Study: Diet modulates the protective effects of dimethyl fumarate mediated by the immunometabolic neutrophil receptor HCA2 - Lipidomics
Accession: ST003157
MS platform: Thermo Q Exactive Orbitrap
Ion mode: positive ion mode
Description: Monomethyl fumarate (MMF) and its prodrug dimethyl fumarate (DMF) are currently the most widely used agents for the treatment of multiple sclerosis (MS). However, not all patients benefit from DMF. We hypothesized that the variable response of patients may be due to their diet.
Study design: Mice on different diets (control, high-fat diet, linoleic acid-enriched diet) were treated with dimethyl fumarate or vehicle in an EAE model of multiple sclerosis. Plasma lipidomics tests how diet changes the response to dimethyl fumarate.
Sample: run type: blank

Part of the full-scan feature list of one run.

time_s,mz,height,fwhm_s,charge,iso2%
12,357.951,9.3e3,46,-,-
13,401.868,1.1e4,25,-,-
13,529.841,8.5e3,45,-,-
15,387.852,1.5e4,24,-,-
15,628.733,1.2e4,22,-,-
15,482.801,1.0e4,46,-,-
15,421.837,9.2e3,21,-,-
15,448.930,7.5e3,32,-,-
15,375.979,7.4e3,46,-,-
17,373.836,1.2e4,35,-,-
17,319.916,9.9e3,40,-,-
17,468.785,8.4e3,60,-,-
76,265.217,1.3e4,73,-,-
78,279.232,2.8e4,60,1,-
78,319.224,2.2e4,18,1,-
78,305.209,2.0e4,51,1,-
78,293.247,1.5e4,88,1,-
78,277.214,1.3e4,54,-,-
78,291.194,1.3e4,67,-,-
78,630.194,1.1e4,14,1,-
78,559.132,9.7e3,11,1,-
78,705.584,9.6e3,9,1,-
78,263.198,7.5e3,15,-,-
79,333.240,1.3e4,14,-,-
79,339.154,1.1e4,11,-,-
79,468.901,8.1e3,12,-,-
79,476.307,7.9e3,14,-,-
79,317.192,7.9e3,49,-,-
81,311.175,1.4e4,9,-,-
81,355.202,1.4e4,9,-,-
81,353.222,1.3e4,8,-,-
81,289.162,1.0e4,9,-,-
82,273.167,1.6e4,9,-,-
82,367.201,1.1e4,8,-,-
85,619.201,1.3e4,13,1,-
88,739.233,7.6e3,13,-,-
90,282.204,2.3e4,10,1,-
91,250.178,2.4e4,12,1,-
92,261.110,9.4e3,10,-,-
95,668.256,8.9e3,15,1,-
